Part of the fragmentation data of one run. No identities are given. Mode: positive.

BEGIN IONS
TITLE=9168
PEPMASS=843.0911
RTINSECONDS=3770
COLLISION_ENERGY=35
824.7949 34
823.9850 20
815.9816 15
807.1359 29
798.6530 10
785.8945 19
768.4939 17
760.7388 17
754.8869 100
743.7885 21
704.7649 8
690.7166 11
678.8923 25
674.3257 19
459.4995 13
332.3264 26
END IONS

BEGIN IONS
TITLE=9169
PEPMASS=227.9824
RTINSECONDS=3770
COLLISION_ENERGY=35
210.0111 12
209.2192 9
207.2031 4
186.9693 100
END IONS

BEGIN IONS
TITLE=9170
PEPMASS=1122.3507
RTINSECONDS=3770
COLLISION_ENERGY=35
991.2118 10
990.1464 100
971.0424 4
891.1898 15
890.1978 27
878.2045 26
858.2402 7
779.1476 4
778.2551 10
766.0765 6
678.2134 7
667.1756 5
END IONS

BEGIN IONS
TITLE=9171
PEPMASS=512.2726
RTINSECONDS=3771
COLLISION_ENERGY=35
503.6503 18
495.2784 44
494.1287 100
488.5099 8
483.4539 13
477.4219 8
476.3328 68
471.1537 21
468.4500 4
455.4717 10
453.7109 24
451.3896 5
414.3254 29
409.4961 9
404.3760 9
379.6536 17
367.1863 12
335.2755 10
327.2929 17
323.3792 18
319.9973 15
297.1147 5
286.9782 46
256.1873 5
241.2343 8
209.2008 10
END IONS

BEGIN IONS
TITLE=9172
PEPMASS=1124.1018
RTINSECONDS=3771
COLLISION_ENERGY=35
1104.8695 27
1102.4022 43
1081.2646 20
1077.9736 20
1020.6066 15
992.0555 13
892.0419 30
778.0406 100
769.3064 8
667.0707 24
646.0681 9
567.2271 39
END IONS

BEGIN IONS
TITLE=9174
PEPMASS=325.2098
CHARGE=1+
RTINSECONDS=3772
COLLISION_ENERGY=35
307.2160 14
269.1938 100
268.1727 67
END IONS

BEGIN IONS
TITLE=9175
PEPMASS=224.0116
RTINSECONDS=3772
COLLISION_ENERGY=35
208.0587 18
207.0582 18
205.0784 5
182.9486 100
152.0227 5
END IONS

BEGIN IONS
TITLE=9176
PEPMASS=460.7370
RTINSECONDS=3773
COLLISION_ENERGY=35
451.1505 18
443.2935 78
442.2607 100
430.1479 4
424.7048 18
423.8892 6
419.1654 77
416.0327 18
415.3056 35
414.4128 22
404.3216 15
398.2074 6
397.3190 23
390.3773 10
384.7578 10
359.6602 6
343.3683 11
340.2696 10
331.3688 5
309.9413 11
241.0158 5
228.2081 5
213.0156 5
197.0269 6
END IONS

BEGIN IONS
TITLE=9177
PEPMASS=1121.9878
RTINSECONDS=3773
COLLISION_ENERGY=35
1078.6459 5
991.2087 19
990.0857 100
890.1501 28
879.4456 4
878.1938 33
858.1891 5
791.1018 5
790.3519 6
778.1851 18
766.9113 6
666.9359 8
END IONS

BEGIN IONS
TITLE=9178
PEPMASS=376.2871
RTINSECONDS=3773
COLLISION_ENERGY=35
367.8524 14
364.3591 7
361.1678 7
359.2508 35
357.9426 100
349.3104 12
341.2350 54
340.3955 20
339.1765 9
334.8914 56
333.7206 5
331.3530 9
329.1880 5
323.2307 12
320.1342 12
313.0300 14
292.2091 6
275.2636 4
272.1756 10
236.2649 5
218.2178 8
213.1387 6
200.2236 7
189.2430 8
END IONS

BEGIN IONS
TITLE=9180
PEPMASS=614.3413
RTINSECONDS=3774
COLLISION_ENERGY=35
611.4469 22
607.1340 11
599.8394 7
596.9531 66
596.1235 100
595.3185 16
587.0691 37
584.9904 27
582.8520 36
578.2471 17
576.1275 13
570.6197 5
569.7008 8
568.4611 54
567.6276 48
528.5647 8
527.8782 33
526.8207 12
519.7912 11
515.9425 11
487.3929 9
464.3742 12
462.7786 41
443.4349 18
385.4374 8
375.4500 14
296.1777 7
265.0769 28
END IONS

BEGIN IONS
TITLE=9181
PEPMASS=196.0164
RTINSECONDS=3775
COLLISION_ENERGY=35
178.0837 11
177.1384 7
154.9256 89
151.9899 10
139.1193 17
137.9688 100
133.0426 8
END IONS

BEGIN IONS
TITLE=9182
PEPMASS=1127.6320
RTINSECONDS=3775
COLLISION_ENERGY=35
1124.8556 48
885.3284 100
END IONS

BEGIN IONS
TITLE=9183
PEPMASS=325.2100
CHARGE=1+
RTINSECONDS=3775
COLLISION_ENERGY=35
307.2663 12
269.1970 100
268.1775 84
212.1458 4
END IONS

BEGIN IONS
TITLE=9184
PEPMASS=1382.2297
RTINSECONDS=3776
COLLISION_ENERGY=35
1261.6498 100
END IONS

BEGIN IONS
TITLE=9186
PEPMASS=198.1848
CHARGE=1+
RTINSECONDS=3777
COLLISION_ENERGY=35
181.1589 12
180.1085 29
163.0585 21
157.0065 46
142.0939 10
139.1560 11
135.0968 16
128.1291 28
125.1277 31
121.0007 53
114.1056 34
111.0598 38
110.0462 9
109.1056 19
107.0938 75
100.0062 38
96.9306 78
95.0029 38
92.9621 40
86.0248 26
84.9158 9
82.9607 100
80.9585 64
79.0336 24
71.9568 20
71.0425 10
69.0459 38
66.9348 18
END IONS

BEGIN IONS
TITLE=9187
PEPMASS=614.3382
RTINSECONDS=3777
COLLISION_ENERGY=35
597.0680 44
596.2995 56
595.4487 100
586.4345 20
578.9346 21
572.6060 30
570.8785 54
568.9560 28
568.0761 44
557.4941 12
555.5494 18
533.6406 13
524.9266 21
522.2446 9
509.2890 15
504.7746 15
501.1707 16
497.4970 15
467.4639 12
449.3112 13
429.2014 20
415.4012 10
397.2646 11
387.4446 13
321.3082 16
298.3739 9
241.2122 11
195.1077 8
END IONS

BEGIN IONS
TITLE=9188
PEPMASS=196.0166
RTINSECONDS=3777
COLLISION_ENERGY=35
178.2120 7
177.1174 8
155.0021 88
151.8952 6
151.1732 6
139.1558 13
138.0056 100
110.0084 5
88.9697 5
END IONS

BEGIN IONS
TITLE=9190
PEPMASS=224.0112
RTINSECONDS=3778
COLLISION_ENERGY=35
208.1716 24
207.0244 30
206.1765 6
205.2077 5
200.8676 6
182.8828 100
153.1434 5
END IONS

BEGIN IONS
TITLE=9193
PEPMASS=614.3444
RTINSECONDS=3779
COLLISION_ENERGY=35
604.4226 70
596.9533 61
596.2996 100
595.4914 95
591.2197 28
590.4196 32
577.8401 30
573.0268 67
571.0350 32
569.4803 49
568.2477 70
567.6345 52
566.1933 34
560.8007 23
552.5195 22
540.0525 19
535.5400 28
534.3637 26
524.3785 28
519.3797 17
511.0975 33
508.1218 29
439.1252 46
421.2326 50
379.1713 28
369.1798 22
364.0323 27
331.3737 20
END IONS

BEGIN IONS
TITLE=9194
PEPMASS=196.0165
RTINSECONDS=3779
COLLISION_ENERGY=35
184.2167 12
178.1023 6
177.0197 9
154.9205 100
152.9029 4
152.0075 12
151.0518 4
138.9657 10
137.9707 95
133.1318 9
END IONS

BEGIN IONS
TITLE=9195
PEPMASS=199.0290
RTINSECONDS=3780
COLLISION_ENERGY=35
181.1804 12
157.9153 100
139.1820 6
134.9149 4
128.1109 6
125.0729 6
122.1495 4
121.0987 23
113.9709 13
111.0265 15
109.1067 5
107.0480 18
100.0546 12
97.0535 37
95.0241 18
93.0584 19
86.0643 7
85.0607 4
83.0440 41
81.0199 18
78.9455 10
72.0292 9
68.9560 18
66.9968 7
END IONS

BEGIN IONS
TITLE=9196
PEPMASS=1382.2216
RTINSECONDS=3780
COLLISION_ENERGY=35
1333.4370 100
1270.2200 78
END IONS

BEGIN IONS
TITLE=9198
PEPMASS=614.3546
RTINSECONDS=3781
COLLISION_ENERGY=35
604.8646 23
596.8649 41
595.8926 100
586.8566 8
582.3716 34
578.1151 8
575.9327 20
572.9583 36
572.1671 16
571.3922 17
568.9717 12
568.1545 36
558.3526 14
557.2934 9
555.9067 39
546.7342 27
538.0656 10
534.7714 12
533.4500 10
525.3865 13
517.2322 17
478.9857 39
471.3243 10
462.0557 11
376.1635 10
363.1901 9
326.9528 7
322.2056 8
END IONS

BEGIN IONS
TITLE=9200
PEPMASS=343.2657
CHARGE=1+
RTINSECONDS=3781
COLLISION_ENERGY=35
325.3249 100
END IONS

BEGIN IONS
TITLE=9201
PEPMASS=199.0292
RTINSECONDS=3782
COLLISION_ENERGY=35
181.0905 9
180.1763 7
158.0103 100
128.0747 7
125.0087 6
121.0680 23
114.0609 11
111.0668 14
108.9821 5
106.9847 21
99.9794 14
98.0844 4
96.8932 33
95.0317 15
93.0274 16
86.0329 8
82.9589 33
81.0343 23
78.9698 9
72.0284 8
68.9647 20
67.0007 7
END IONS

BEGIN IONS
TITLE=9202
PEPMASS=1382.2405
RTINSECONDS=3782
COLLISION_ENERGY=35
1363.1384 100
END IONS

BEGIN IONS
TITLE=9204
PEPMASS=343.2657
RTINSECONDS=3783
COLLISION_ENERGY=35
325.2476 100
324.2768 11
314.3438 19
END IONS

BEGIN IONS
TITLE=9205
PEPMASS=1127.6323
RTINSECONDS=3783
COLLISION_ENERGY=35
1107.9448 100
1066.3251 9
1034.2437 18
980.7620 18
975.4551 7
END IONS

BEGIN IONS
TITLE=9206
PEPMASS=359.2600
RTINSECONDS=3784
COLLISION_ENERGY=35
341.3178 100
323.3505 12
314.3038 6
265.0881 4
251.0554 5
END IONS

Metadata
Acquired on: LTQ-FT (Thermo Fisher Scientific)
Sample: blank or medium control
Project: LC-MS analysis of parsley
